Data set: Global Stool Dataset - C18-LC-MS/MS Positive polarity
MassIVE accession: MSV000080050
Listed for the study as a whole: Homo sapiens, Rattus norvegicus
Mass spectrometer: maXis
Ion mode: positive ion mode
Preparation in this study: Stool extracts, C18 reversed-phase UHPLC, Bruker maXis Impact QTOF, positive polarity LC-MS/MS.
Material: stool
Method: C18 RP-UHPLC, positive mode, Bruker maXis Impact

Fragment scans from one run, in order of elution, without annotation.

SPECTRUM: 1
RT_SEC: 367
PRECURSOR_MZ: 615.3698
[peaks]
613.344  172,
268.107  163,
255.105  156,
221.136  186,
219.128  149,
190.120  149,
177.110  1000,
175.098  156,
166.087  257,
146.092  152,
133.085  892,
131.070  207,
124.080  484,
102.069  223

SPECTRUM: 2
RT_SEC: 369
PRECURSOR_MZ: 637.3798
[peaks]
613.321  212,
569.308  208,
349.185  193,
309.185  210,
300.151  257,
221.138  202,
177.110  1000,
166.086  261,
159.099  210,
146.096  379,
144.076  484,
133.085  912,
124.081  375,
102.064  747

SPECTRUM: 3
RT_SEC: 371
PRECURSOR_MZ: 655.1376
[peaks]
283.177  160,
251.083  130,
199.125  194,
188.105  239,
177.113  509,
155.100  279,
146.093  358,
144.078  337,
134.087  234,
133.085  1000,
131.070  250,
124.081  760,
117.090  152,
102.069  497

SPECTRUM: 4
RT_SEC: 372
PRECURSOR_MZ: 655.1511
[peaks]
653.397  170,
318.188  224,
210.128  160,
204.085  213,
199.108  163,
177.113  668,
175.097  185,
168.106  306,
166.089  181,
155.099  231,
144.077  251,
133.087  1000,
124.078  267,
102.068  464

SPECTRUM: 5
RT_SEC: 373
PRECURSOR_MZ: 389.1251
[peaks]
389.128  568,
374.103  262,
373.092  169,
360.080  215,
359.078  1000,
356.090  108,
355.081  149,
353.254  90,
341.071  182,
331.084  161,
329.098  90,
327.082  136,
286.089  93,
270.088  87

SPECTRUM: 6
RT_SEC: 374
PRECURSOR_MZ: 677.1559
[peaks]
467.196  154,
299.139  160,
221.135  210,
188.103  158,
177.111  358,
168.105  178,
166.087  265,
155.098  189,
146.094  176,
133.084  1000,
131.068  250,
124.081  476,
113.061  253,
102.066  290

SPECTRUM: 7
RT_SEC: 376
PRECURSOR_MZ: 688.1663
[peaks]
389.178  128,
353.228  153,
353.097  134,
287.138  136,
221.138  313,
188.104  211,
177.111  589,
174.071  151,
173.127  147,
165.092  165,
155.093  142,
133.087  1000,
124.081  325,
102.067  330

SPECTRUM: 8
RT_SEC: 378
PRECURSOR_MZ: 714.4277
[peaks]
622.027  213,
391.197  219,
350.164  186,
349.181  190,
222.145  211,
221.135  228,
188.106  272,
177.110  268,
166.086  207,
146.090  279,
144.075  266,
133.085  1000,
124.080  262,
102.068  205

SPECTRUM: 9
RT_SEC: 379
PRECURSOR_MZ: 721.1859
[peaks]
569.301  146,
486.544  161,
467.083  144,
414.287  179,
388.199  142,
342.051  158,
188.106  217,
177.110  406,
168.101  174,
166.084  243,
159.100  144,
146.093  361,
133.086  1000,
102.066  309

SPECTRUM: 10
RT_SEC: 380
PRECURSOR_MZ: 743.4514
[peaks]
585.259  108,
584.255  281,
583.255  1000,
299.139  110,
298.131  104,
297.123  309,
285.118  88,
239.150  87,
221.139  135,
177.112  214,
146.093  85,
133.087  274,
124.079  101,
102.066  135

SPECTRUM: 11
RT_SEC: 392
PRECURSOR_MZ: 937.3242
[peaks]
761.292  31,
585.264  24,
477.168  58,
476.167  307,
475.165  1000,
457.156  83,
300.139  117,
299.135  618,
287.134  24,
241.130  28

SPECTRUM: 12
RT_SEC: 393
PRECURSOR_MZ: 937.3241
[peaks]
937.329  23,
761.288  26,
585.264  22,
477.173  51,
476.168  274,
475.166  1000,
457.154  58,
301.143  31,
300.138  129,
299.135  576,
241.130  28
